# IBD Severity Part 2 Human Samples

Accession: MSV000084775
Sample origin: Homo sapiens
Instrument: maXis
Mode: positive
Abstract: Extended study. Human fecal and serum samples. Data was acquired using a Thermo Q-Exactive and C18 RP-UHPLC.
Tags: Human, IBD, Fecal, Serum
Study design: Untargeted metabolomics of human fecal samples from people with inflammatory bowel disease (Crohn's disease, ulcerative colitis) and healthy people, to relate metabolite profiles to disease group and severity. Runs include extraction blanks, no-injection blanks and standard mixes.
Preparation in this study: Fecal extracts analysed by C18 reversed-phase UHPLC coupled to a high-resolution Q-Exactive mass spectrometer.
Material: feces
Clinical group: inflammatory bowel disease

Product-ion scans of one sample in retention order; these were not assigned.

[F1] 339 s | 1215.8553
strong (>30%): 821.5232 822.5225 823.5352 824.5408
medium (5-30%): 819.5033 820.5093 825.5419 827.5412 1215.8375
weak (<5%): 826.5337 828.5479 1213.8267

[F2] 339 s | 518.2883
strong (>30%): 413.2354 429.2314 431.2457 432.2492 447.2411 449.2559 465.2513 467.2676
medium (5-30%): 395.2239 414.2390 430.2386 433.2482 448.2409 450.2595 466.2536 468.2697 477.2487 495.2690

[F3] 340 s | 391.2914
strong (>30%): 145.1009 149.1323 199.1478 309.2579 355.2627
medium (5-30%): 105.0690 107.0854 119.0852 121.1006 133.1012 147.1165 159.1169 161.1317 201.1633 213.1639 215.1801 310.2607 337.2519

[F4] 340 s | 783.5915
strong (>30%): 355.2637 357.2780 373.2740 391.2844
medium (5-30%): 309.2587 310.2615 337.2504 339.2684 356.2665 358.2810 374.2781 375.2862 392.2882

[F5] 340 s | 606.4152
strong (>30%): 357.2811 401.2514 410.2569 410.7599
medium (5-30%): 201.1658 309.2542 339.2662 358.2820 373.2763 391.2898 392.7558 401.7520 402.2586 411.2599 412.7598 465.2640 603.3012 606.4110

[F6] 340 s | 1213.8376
strong (>30%): 819.5076 820.5161 821.5220 822.5229
medium (5-30%): 155.0685 823.5440 824.5475 825.5461 826.5228 837.5137 1211.8220

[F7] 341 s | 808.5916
strong (>30%): 413.2664 414.2702 415.2792
medium (5-30%): 416.2875

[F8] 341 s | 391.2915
strong (>30%): 145.1010 149.1326 199.1478 309.2582 355.2631
medium (5-30%): 95.0853 105.0696 107.0848 119.0848 133.1019 147.1158 159.1159 201.1634 213.1635 215.1788 227.1788 310.2619 337.2509

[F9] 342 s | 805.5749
strong (>30%): 413.2660
medium (5-30%): 414.2668 415.2791

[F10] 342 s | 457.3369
strong (>30%): 413.2671 414.2709
medium (5-30%): 95.0851 107.0869 109.0665 109.1009 121.0991 135.0786 135.1171 136.1204 145.1000 147.1158 149.1326 161.1313 184.1300 220.1513 429.2301 447.2177

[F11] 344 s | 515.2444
strong (>30%): 338.1554 380.2027
medium (5-30%): 108.0436 238.1031 280.1498 320.1456 339.1591 346.1242 378.1868 381.2066 406.1827 407.1818 413.2379 429.2332 447.2365 467.2572 513.2137 513.3157

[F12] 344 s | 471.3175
strong (>30%): 82.9426 119.0857 145.1012 149.1317 272.1243 390.0027 417.1691 429.2265 447.2432

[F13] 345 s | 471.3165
strong (>30%): 119.0863 133.1054 177.0467 285.2568 286.9726 299.2574 386.0707 429.2255 435.2475 445.5013 469.2411 469.3114

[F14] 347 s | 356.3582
strong (>30%): 85.0273 107.0826 147.1178 186.2236 216.1982
medium (5-30%): 67.0516 85.1000 119.0865 133.0967 159.1181 163.1191 193.0792 198.1803

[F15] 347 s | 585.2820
strong (>30%): 253.1327 345.1455
medium (5-30%): 225.1037 241.1319 254.1390 346.1455 437.1974 583.2955
weak (<5%): 255.1481

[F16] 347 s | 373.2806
strong (>30%): 268.2621
medium (5-30%): 81.0693 95.0845 105.0689 109.0984 119.0856 131.0842 145.0994 147.1185 159.1177 171.1194 173.1304 183.1154 199.1467 241.1923 269.2669 273.1866 355.2659

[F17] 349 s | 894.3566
strong (>30%): 303.1703
medium (5-30%): 124.0775 180.1017 181.1045 304.1716 423.3544 452.2335 455.0927 467.0896 469.1024 592.1782 593.1789 594.1818 759.2598

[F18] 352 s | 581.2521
strong (>30%): 581.2465
medium (5-30%): 142.9368 488.1854 519.2413 520.2529
weak (<5%): 197.1666 253.1330 338.2422 340.2572 438.1389 457.2419 473.1572 489.1822 521.2136 522.2303 565.2770 578.3668

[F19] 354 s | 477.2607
strong (>30%): 431.2480 449.2570 450.2620
medium (5-30%): 395.2243 396.2281 413.2357 414.2371 432.2522 467.2652 468.2717
weak (<5%): 433.2501

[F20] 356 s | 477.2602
strong (>30%): 431.2467 449.2578
medium (5-30%): 199.1478 395.2213 411.2017 413.2349 414.2404 432.2507 450.2608 451.2576 467.2654 468.2762
weak (<5%): 245.1416 396.2320

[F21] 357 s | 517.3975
strong (>30%): 413.2382 431.2455 449.2558 487.3782
medium (5-30%): 148.0035 175.1422 264.2676 277.1769 378.1847 432.2512 450.2635 467.2652 468.2694 488.3815 497.2159 514.3133 515.3134 515.3596

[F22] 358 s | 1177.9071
strong (>30%): 357.2794 375.2899 785.5939 786.5969
medium (5-30%): 358.2827 376.2933 393.3006 767.5829 768.5863 787.6006

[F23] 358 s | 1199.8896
strong (>30%): 415.2825 807.5756 808.5793
medium (5-30%): 416.2858 433.2933 809.5823

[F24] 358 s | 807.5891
strong (>30%): 415.2821
medium (5-30%): 357.2796 416.2854 433.2926 608.4200 608.9213
weak (<5%): 417.2883

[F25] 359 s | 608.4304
strong (>30%): 357.2794
medium (5-30%): 358.2822 403.2666 412.2737 431.2473 449.2576
weak (<5%): 412.7750 421.2770 467.2679 599.4131

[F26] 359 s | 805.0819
strong (>30%): 415.2826
medium (5-30%): 416.2856 433.2930 608.4201 608.9218 609.4237
weak (<5%): 357.2798

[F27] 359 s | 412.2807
strong (>30%): 357.2793
medium (5-30%): 135.1175 215.1787 247.1696 275.2009 339.2679 358.2821
weak (<5%): 149.1328 175.1488 221.1526 261.1863

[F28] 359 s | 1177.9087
strong (>30%): 357.2793 375.2900 785.5947 786.5972
medium (5-30%): 358.2827 376.2933 393.3003 767.5838 768.5864 787.6008

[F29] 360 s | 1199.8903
strong (>30%): 415.2827 807.5756 808.5793
medium (5-30%): 416.2859 433.2930 809.5822

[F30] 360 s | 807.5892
strong (>30%): 415.2823
medium (5-30%): 357.2792 416.2857 433.2928 608.4196 608.9217
weak (<5%): 417.2887

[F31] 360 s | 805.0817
strong (>30%): 415.2822
medium (5-30%): 357.2798 416.2856 433.2926 608.4197 608.9217 609.4233

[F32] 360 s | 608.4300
strong (>30%): 357.2791
medium (5-30%): 358.2826 403.2683 412.2736 421.2767 449.2584
weak (<5%): 339.2684 359.2866 412.7755 431.2455

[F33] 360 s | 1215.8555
strong (>30%): 823.5402 824.5433
medium (5-30%): 825.5472
weak (<5%): 829.5573

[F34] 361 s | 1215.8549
strong (>30%): 823.5396 824.5427
medium (5-30%): 825.5465
weak (<5%): 829.5573

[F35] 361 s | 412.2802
strong (>30%): 357.2788
medium (5-30%): 247.1713 358.2822
weak (<5%): 195.1380 215.1794 221.1531 275.1992 321.2563

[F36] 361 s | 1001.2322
strong (>30%): 608.4198 608.9212 609.4233
medium (5-30%): 609.9215 610.4206 804.5640 805.0669 805.5651

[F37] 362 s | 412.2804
strong (>30%): 357.2779
medium (5-30%): 149.1317 161.1314 175.1496 195.1368 207.1387 215.1801 221.1548 247.1683 275.2019 339.2709 358.2827 395.2254 397.3136
weak (<5%): 135.1164 163.1485 243.2116 261.1861

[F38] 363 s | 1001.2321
strong (>30%): 608.4194 608.9210 609.4225
medium (5-30%): 609.9250 804.5663 805.0682 805.5677

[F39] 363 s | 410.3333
strong (>30%): 149.1338 161.1321 357.2792 358.2815 395.2249
medium (5-30%): 93.0684 95.0839 119.0852 121.1015 135.1164 163.1482 215.1801 221.1529 229.1949 247.1679 261.1851 275.2003 396.2285

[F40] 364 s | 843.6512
strong (>30%): 397.3098 398.3108 415.3217 416.3261
medium (5-30%): 311.2595 357.2776 358.2777 399.3138 413.3061 452.2746 627.3892 627.8955
weak (<5%): 434.2796 839.5039 840.5184

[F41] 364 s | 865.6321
strong (>30%): 473.3232
medium (5-30%): 471.3095 473.2400 474.2603 474.3267 475.2426 475.3244

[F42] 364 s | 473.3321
strong (>30%): 413.2361 415.2817 431.2482 449.2594
medium (5-30%): 83.0854 95.0843 107.0861 109.1009 121.1020 161.1317 357.2790 395.2241 396.2282 432.2645 437.2628 450.2650 467.2677 468.2684

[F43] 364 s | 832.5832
strong (>30%): 357.2791 383.3339 437.2641 440.2777
medium (5-30%): 299.2559 300.2591 339.2758 358.2823 384.3331 401.3386 422.2654 438.2643 439.2772 441.2832 443.3083 627.8945 757.5378 829.5622

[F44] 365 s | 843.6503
strong (>30%): 397.3097 415.3221 416.3269
medium (5-30%): 357.2803 398.3126 399.3109 417.3289
weak (<5%): 449.2876

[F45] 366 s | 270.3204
strong (>30%): 186.2207
medium (5-30%): 102.1276 105.0679 185.2101 187.2288 258.0958

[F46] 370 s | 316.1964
strong (>30%): 135.0438
medium (5-30%): 86.0961 105.0691 112.0756 194.1525 213.0896 225.0447
weak (<5%): 136.0481 168.1377 226.0432

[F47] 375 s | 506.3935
strong (>30%): 132.1021 339.2709 470.3669
medium (5-30%): 86.0955 95.0846 133.1005 135.1155 145.0998 159.1183 161.1314 201.1649 213.1612 214.1427 215.1795 227.1786 321.2596 340.2643 471.3687

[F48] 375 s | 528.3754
strong (>30%): 79.0538 107.0854 308.1492 397.2840 398.2715 431.3015 459.3304

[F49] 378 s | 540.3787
strong (>30%): 120.0816 166.0864 339.2668 504.3481
medium (5-30%): 93.0693 105.0701 136.0760 161.1336 165.0583 167.0873 182.0815 199.1494 211.1462 215.1783 321.2594 322.2614 340.2757 505.3531

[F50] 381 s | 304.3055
strong (>30%): 91.0536
medium (5-30%): 92.0574 212.0386 212.2373 213.2405 275.0059
weak (<5%): 214.0378 249.0075

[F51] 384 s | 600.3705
strong (>30%): 577.3419
medium (5-30%): 559.3298 560.3318 578.3445 579.3536 595.3538 596.3530
weak (<5%): 561.3430 597.3636

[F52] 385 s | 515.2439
strong (>30%): 338.1544 380.2012 381.2070 406.1809
medium (5-30%): 238.1036 280.1479 306.1299 320.1451 337.1476 339.1596 346.1242 407.1860
weak (<5%): 276.1136 292.1523 321.1507 364.1374

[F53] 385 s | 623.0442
strong (>30%): 477.9902 540.0071
medium (5-30%): 290.9273 331.9566 351.9551 393.9715 395.9716 413.9783 415.9716 455.9889 475.9937 478.9962 541.0086 558.0158

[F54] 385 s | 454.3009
strong (>30%): 95.0855 107.0851 135.1168 313.2736
medium (5-30%): 109.1002 119.0847 121.1016 123.1160 133.1003 147.1169 149.1313 159.1155 161.1335 175.1476 201.1621 203.1799 227.1795 314.2769

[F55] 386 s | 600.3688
strong (>30%): 230.0409 577.3434 578.3438 595.3503
medium (5-30%): 497.3601 553.1901 559.3318 561.3545 571.1845 579.3450 596.3550 597.3801
weak (<5%): 190.0550 415.2080 523.3162 554.1826

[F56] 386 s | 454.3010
strong (>30%): 95.0850 109.1006 313.2733
medium (5-30%): 81.0694 93.0705 98.9839 107.0851 119.0855 121.1004 123.1150 135.1165 147.1159 149.1328 161.1320 175.1478 201.1650 282.2786 314.2762

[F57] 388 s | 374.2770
strong (>30%): 123.0437
medium (5-30%): 124.0455 133.0636 149.0565 161.1315 163.0754 168.1366 301.1794
weak (<5%): 95.0841 249.1820 318.9099

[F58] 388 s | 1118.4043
strong (>30%): 644.0103
medium (5-30%): 226.9505 344.2281 497.3593 645.0132
weak (<5%): 343.2231 498.3682 798.9455

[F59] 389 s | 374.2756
strong (>30%): 123.0441
medium (5-30%): 81.0700 107.0832 109.1003 121.1024 135.1161 147.0779 147.1153 163.0744 163.1445
weak (<5%): 145.0683

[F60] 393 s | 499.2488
strong (>30%): 338.1547 380.2037 381.2047 406.1836
medium (5-30%): 184.0724 238.1030 239.1058 276.1201 306.1280 320.1458 321.1484 339.1587 407.1872
weak (<5%): 280.1480 337.1446 346.1248 382.2122 404.1703

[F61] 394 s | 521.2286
strong (>30%): 149.0921 184.0671 205.1561 291.1567 342.8833 428.1650 430.1720 431.2494

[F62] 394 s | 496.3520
strong (>30%): 338.1558 380.2028 406.1813
medium (5-30%): 238.1030 306.1310 320.1443 337.1465 339.1573 346.1238 381.2049 407.1852
weak (<5%): 101.0598 184.0725

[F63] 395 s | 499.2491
strong (>30%): 338.1547 380.2023 406.1824
medium (5-30%): 101.0603 238.1029 239.1058 276.1161 306.1292 320.1444 321.1439 337.1478 339.1591 346.1236 364.1353 381.2045 407.1844
weak (<5%): 280.1477 292.1521

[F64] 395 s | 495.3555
strong (>30%): 320.1444 338.1551 380.2021 406.1823
medium (5-30%): 101.0589 120.0432 238.1006 280.1478 337.1494 339.1628 346.1232 364.1359 381.2065 407.1913
weak (<5%): 184.0750 292.1485 321.1479 378.1847

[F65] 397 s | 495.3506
strong (>30%): 338.1565 380.2031 406.1792
medium (5-30%): 95.0859 165.0909 184.0708 205.1583 238.1058 306.1281 320.1403 321.1452 337.1469 339.1653 378.1833 381.2056 445.1134 495.3434
weak (<5%): 147.1130

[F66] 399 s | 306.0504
strong (>30%): 115.0537 149.0145 150.0218 238.0529
medium (5-30%): 77.0387 92.0495 116.0519 120.0443 130.0640 142.0638 143.0716 152.0199 158.9760 160.9725 178.0190 217.0900 240.0467 253.0632

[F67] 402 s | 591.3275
strong (>30%): 180.1024 301.1544
medium (5-30%): 299.1394 302.1590 303.1693 308.1239 466.2337 467.2405 588.4088 589.4130
weak (<5%): 124.0753 464.2221

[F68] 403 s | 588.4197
strong (>30%): 180.1017 301.1549
medium (5-30%): 164.9183 299.1386 300.1433 302.1575 303.1697 466.2366 588.4158

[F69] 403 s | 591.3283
strong (>30%): 301.1551
medium (5-30%): 180.1010 181.1042 299.1376 302.1598 303.1684 466.2346 467.2393 588.4033

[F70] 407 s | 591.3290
strong (>30%): 180.1017 301.1542
medium (5-30%): 302.1581 303.1694 466.2369

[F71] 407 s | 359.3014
strong (>30%): 81.0702 95.0852 107.0854 109.1007 121.1007 135.1164 149.1318
medium (5-30%): 93.0693 119.0847 123.1152 133.1002 147.1183 151.1131 161.1304 163.1125 163.1479 187.1492 195.1372

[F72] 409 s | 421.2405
strong (>30%): 81.0700 95.0859 107.0852 109.1012 121.1013 149.1324 321.1436 397.2416 415.2498
medium (5-30%): 83.0860 93.0691 105.0696 133.1013 135.1163 161.1317 333.1760 351.1846 416.2543

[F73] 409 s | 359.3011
strong (>30%): 81.0696 93.0700 95.0851 107.0852 109.1009 121.1012 133.1006 135.1160 147.1174 149.1323 161.1324 163.1471
medium (5-30%): 67.0546 79.0540 105.0692 119.0853 175.1487 177.1272

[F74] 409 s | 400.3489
strong (>30%): 85.0282 400.3434
medium (5-30%): 85.1009 93.0703 95.0850 107.0846 109.1006 133.1008 135.1169 137.1330 144.1013 149.1326 151.1122 161.1347 203.1786 209.1527 249.1864 285.2181
